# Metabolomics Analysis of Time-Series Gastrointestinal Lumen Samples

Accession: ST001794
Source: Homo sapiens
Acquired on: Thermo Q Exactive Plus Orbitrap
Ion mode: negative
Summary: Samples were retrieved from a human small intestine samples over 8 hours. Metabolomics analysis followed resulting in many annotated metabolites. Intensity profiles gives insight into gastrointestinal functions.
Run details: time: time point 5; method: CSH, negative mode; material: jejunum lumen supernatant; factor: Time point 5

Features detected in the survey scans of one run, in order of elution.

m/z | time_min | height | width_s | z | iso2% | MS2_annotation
212.1328 | 9.53 | 1.3e6 | 3 | - | - |
212.0196 | 9.62 | 1.4e6 | 8 | - | - |
212.1330 | 9.62 | 1.2e6 | 2 | - | - |
126.9998 | 9.63 | 3.7e6 | 4 | - | - |
141.0154 | 9.71 | 2.6e7 | 7 | - | - |
126.9997 | 9.71 | 3.8e6 | 6 | - | - |
126.9997 | 9.77 | 3.8e6 | 6 | - | - |
141.0154 | 9.81 | 2.5e7 | 4 | - | - |
202.9862 | 9.82 | 9.7e5 | 237 | - | - |
141.0154 | 9.83 | 2.6e7 | 2 | - | - |
126.9997 | 9.87 | 3.7e6 | 4 | - | - |
212.0169 | 9.90 | 1.5e6 | 34 | - | - |
141.0154 | 9.91 | 2.6e7 | 3 | - | - |
212.0198 | 9.92 | 1.2e6 | 4 | - | - |
212.1283 | 10.00 | 1.4e6 | 3 | - | - |
212.0143 | 10.00 | 1.1e6 | 7 | - | - |
126.9997 | 10.01 | 4.1e6 | 9 | - | - |
214.0800 | 10.10 | 9.7e5 | 4 | - | - |
126.9997 | 10.12 | 4.1e6 | 4 | - | - |
217.0018 | 10.17 | 4.3e6 | 279 | - | - |
212.1316 | 10.17 | 1.5e6 | 14 | - | - |
212.1290 | 10.25 | 1.5e6 | 7 | 1 | - |
141.0154 | 10.27 | 3.0e7 | 17 | - | - |
212.0203 | 10.28 | 1.1e6 | 3 | - | - |
212.0179 | 10.33 | 1.5e6 | 20 | - | - |
212.1332 | 10.35 | 1.3e6 | 3 | - | - |
141.0154 | 10.38 | 3.1e7 | 9 | - | - |
212.1308 | 10.41 | 1.5e6 | 6 | - | - |
212.0140 | 10.41 | 9.5e5 | 6 | - | - |
212.1276 | 10.46 | 1.0e6 | 2 | - | - |
141.0154 | 10.48 | 3.1e7 | 3 | - | - |
212.0144 | 10.50 | 9.1e5 | 1 | - | - |
212.0145 | 10.57 | 1.1e6 | 3 | - | - |
126.9999 | 10.61 | 4.1e6 | 2 | 1 | - |
126.9997 | 10.63 | 4.8e6 | 14 | 1 | - |
141.0154 | 10.63 | 3.2e7 | 8 | - | - |
212.0831 | 10.63 | 3.7e6 | 5 | - | - |
212.1296 | 10.64 | 1.6e6 | 3 | - | - |
212.0203 | 10.65 | 1.1e6 | 2 | - | - |
141.0154 | 10.70 | 3.2e7 | 4 | - | - |
126.9997 | 10.70 | 4.5e6 | 7 | - | - |
212.1270 | 10.75 | 9.8e5 | 2 | - | - |
141.0154 | 10.81 | 3.3e7 | 6 | - | - |
212.0154 | 10.86 | 1.5e6 | 3 | - | - |
141.0154 | 10.91 | 3.3e7 | 4 | - | - |
212.1312 | 10.96 | 1.6e6 | 20 | - | - |
126.9997 | 10.98 | 4.8e6 | 4 | - | - |
141.0154 | 10.99 | 3.4e7 | 4 | - | - |
141.0154 | 11.04 | 3.4e7 | 3 | 1 | - |
126.9997 | 11.05 | 4.6e6 | 2 | - | - |
214.0789 | 11.08 | 1.1e6 | 307 | - | - |
212.1330 | 11.08 | 1.3e6 | 5 | - | - |
141.0154 | 11.10 | 3.6e7 | 9 | - | - |
126.9997 | 11.10 | 4.9e6 | 3 | - | - |
158.9740 | 11.10 | 3.2e6 | 191 | - | - |
212.1281 | 11.11 | 1.5e6 | 3 | - | - |
126.9997 | 11.12 | 4.8e6 | 4 | - | - |
212.0204 | 11.16 | 1.0e6 | 5 | - | - |
126.9997 | 11.22 | 4.7e6 | 7 | - | - |
212.1276 | 11.27 | 1.3e6 | 5 | - | - |
141.0154 | 11.28 | 3.7e7 | 5 | - | - |
141.0154 | 11.31 | 3.6e7 | 3 | - | - |
214.0800 | 11.33 | 8.8e5 | 3 | - | - |
141.0154 | 11.36 | 3.8e7 | 3 | - | - |
299.0052 | 11.36 | 1.0e6 | 178 | - | - |
126.9997 | 11.41 | 4.7e6 | 3 | - | - |
212.1277 | 11.41 | 1.4e6 | 7 | 1 | - |
209.0033 | 11.41 | 1.1e6 | 144 | - | - |
212.0185 | 11.42 | 1.5e6 | 9 | 1 | - |
126.9997 | 11.45 | 4.7e6 | 2 | - | - |
126.9997 | 11.50 | 4.9e6 | 7 | - | - |
212.0148 | 11.52 | 1.4e6 | 6 | - | - |
141.0154 | 11.56 | 3.5e7 | 7 | - | - |
126.9997 | 11.59 | 5.0e6 | 4 | - | - |
291.0066 | 11.59 | 1.9e6 | 128 | - | - |
141.0154 | 11.60 | 3.6e7 | 3 | - | - |
141.0154 | 11.63 | 3.8e7 | 7 | - | - |
358.9939 | 11.63 | 9.6e5 | 138 | 1 | - |
373.0093 | 11.64 | 1.7e6 | 109 | - | - |
126.9997 | 11.69 | 4.7e6 | 2 | - | - |
387.0251 | 11.69 | 1.9e6 | 90 | - | - |
212.1325 | 11.77 | 1.6e6 | 3 | - | - |
141.0154 | 11.78 | 4.4e7 | 4 | - | - |
126.9997 | 11.78 | 4.9e6 | 5 | - | - |
212.0166 | 11.78 | 1.6e6 | 10 | - | - |
184.0422 | 11.78 | 1.5e6 | 29 | - | - |
244.0637 | 11.81 | 1.9e6 | 22 | 1 | - |
166.0315 | 11.81 | 9.5e5 | 11 | - | - |
391.2874 | 11.82 | 3.0e7 | 28 | 1 | 2 |
463.3269 | 11.82 | 4.7e6 | 10 | 1 | 8 |
126.9997 | 11.82 | 4.7e6 | 2 | 1 | - |
358.1502 | 11.82 | 1.5e6 | 13 | 1 | - |
234.9747 | 11.82 | 1.0e6 | 229 | - | - |
505.3738 | 11.82 | 6.9e6 | 13 | 1 | 9 | C27H53O8-
212.1293 | 11.82 | 1.7e6 | 9 | - | - |
212.0203 | 11.84 | 1.2e6 | 6 | - | - |
377.2717 | 11.85 | 7.0e6 | 24 | 1 | 3 |
126.9997 | 11.85 | 4.2e6 | 8 | - | - |
491.3580 | 11.85 | 1.5e6 | 12 | 1 | 6 |
419.3187 | 11.85 | 1.1e6 | 33 | - | - |
141.0154 | 11.93 | 3.2e7 | 7 | - | - |
212.1312 | 11.94 | 1.6e6 | 25 | 1 | - |
212.1276 | 11.98 | 1.3e6 | 5 | - | - |
212.0148 | 11.99 | 1.4e6 | 7 | - | - |
126.9997 | 11.99 | 3.0e6 | 14 | - | - |
141.0154 | 12.03 | 3.2e7 | 10 | - | - |
369.2395 | 12.08 | 1.3e6 | 41 | - | - |
367.2429 | 12.13 | 3.5e6 | 41 | 1 | - |
141.0154 | 12.18 | 2.6e7 | 16 | - | - |
212.0144 | 12.20 | 1.3e6 | 10 | - | - |
126.9997 | 12.23 | 1.7e6 | 6 | - | - |
214.0802 | 12.26 | 9.3e5 | 4 | - | - |
255.2321 | 12.30 | 2.9e6 | 43 | - | - |
283.2634 | 12.30 | 2.8e6 | 42 | - | - |
393.2823 | 12.30 | 2.1e6 | 47 | - | - |
126.9997 | 12.30 | 1.7e6 | 7 | - | - |
293.1750 | 12.30 | 1.4e6 | 40 | - | - |
157.1219 | 12.32 | 9.1e5 | 48 | - | - |
126.9999 | 12.40 | 1.6e6 | 3 | - | - |
212.1322 | 12.46 | 1.3e6 | 3 | 1 | - |
141.0154 | 12.47 | 2.3e7 | 2 | - | - |
139.0055 | 12.47 | 1.3e6 | 20 | - | - |
212.0203 | 12.52 | 9.4e5 | 7 | - | - |
212.1300 | 12.56 | 1.3e6 | 9 | - | - |
139.0055 | 12.58 | 9.0e5 | 7 | - | - |
433.3341 | 12.61 | 6.2e6 | 24 | 1 | - |
143.1062 | 12.61 | 1.6e6 | 43 | - | - |
239.0948 | 12.61 | 9.1e5 | 24 | - | - |
212.1271 | 12.62 | 9.5e5 | 5 | - | - |
141.0154 | 12.63 | 2.5e7 | 8 | - | - |
141.0154 | 12.68 | 2.8e7 | 3 | - | - |
287.9935 | 12.68 | 3.0e6 | 7 | 1 | - |
197.0474 | 12.68 | 2.9e6 | 36 | 1 | 4 |
288.0298 | 12.68 | 2.8e6 | 22 | 1 | - |
184.0422 | 12.70 | 2.3e6 | 4 | - | - |
426.9809 | 12.70 | 1.8e6 | 2 | - | - |
344.9782 | 12.70 | 1.6e6 | 2 | - | - |
157.0104 | 12.70 | 1.1e6 | 2 | - | - |
230.0480 | 12.70 | 9.0e5 | 4 | - | - |
387.0250 | 12.71 | 3.5e7 | 2 | 1 | 2 |
469.0277 | 12.71 | 2.0e7 | 2 | 1 | - |
373.0093 | 12.71 | 1.8e7 | 2 | 1 | - |
126.9997 | 12.71 | 1.5e7 | 2 | 1 | - |
455.0123 | 12.71 | 1.3e7 | 2 | 1 | - |
551.0308 | 12.71 | 1.3e7 | 2 | 1 | - |
291.0066 | 12.71 | 1.2e7 | 2 | 1 | - |
537.0152 | 12.71 | 1.0e7 | 2 | 1 | - |
619.0183 | 12.71 | 7.4e6 | 1 | 1 | 5 |
633.0341 | 12.71 | 7.1e6 | 1 | - | - |
358.9939 | 12.71 | 5.4e6 | 2 | 1 | - |
701.0216 | 12.71 | 5.2e6 | 1 | - | - |
522.9994 | 12.71 | 4.9e6 | 2 | - | - |
440.9966 | 12.71 | 4.5e6 | 2 | - | - |
715.0373 | 12.71 | 4.4e6 | 1 | - | - |
605.0029 | 12.71 | 4.2e6 | 2 | - | - |
209.0032 | 12.71 | 4.2e6 | 2 | 1 | - |
687.0060 | 12.71 | 3.4e6 | 1 | - | - |
244.0637 | 12.71 | 3.3e6 | 3 | 1 | - |
276.9908 | 12.71 | 3.0e6 | 2 | - | - |
783.0247 | 12.71 | 2.3e6 | 1 | - | - |
508.9839 | 12.71 | 1.8e6 | 2 | - | - |
797.0406 | 12.71 | 1.7e6 | 1 | - | - |
166.0315 | 12.71 | 1.6e6 | 3 | 1 | - |
235.9726 | 12.71 | 1.5e6 | 15 | - | - |
590.9872 | 12.71 | 1.4e6 | 2 | - | - |
381.0080 | 12.71 | 1.1e6 | 2 | - | - |
141.0154 | 12.71 | 1.7e8 | 2 | 1 | 1 |
305.0221 | 12.71 | 4.0e7 | 2 | 1 | 2 |
223.0189 | 12.71 | 2.2e7 | 2 | 1 | 1 |
358.1501 | 12.71 | 1.9e6 | 4 | 1 | - |
427.0172 | 12.71 | 1.8e6 | 2 | - | - |
509.0195 | 12.71 | 1.1e6 | 2 | - | - |
299.0051 | 12.71 | 9.6e5 | 2 | - | - |
159.9742 | 12.72 | 1.8e6 | 8 | 1 | - |
345.0145 | 12.72 | 1.5e6 | 2 | - | - |
234.9747 | 12.72 | 1.3e6 | 2 | - | - |
158.9740 | 12.73 | 1.5e7 | 8 | 1 | 3 |
115.9192 | 12.73 | 9.4e5 | 8 | - | - |
156.9796 | 12.73 | 9.1e5 | 8 | - | - |
212.1321 | 12.75 | 1.3e6 | 12 | - | - |
212.0182 | 12.77 | 1.3e6 | 11 | 1 | - |
212.0198 | 12.85 | 1.1e6 | 3 | - | - |
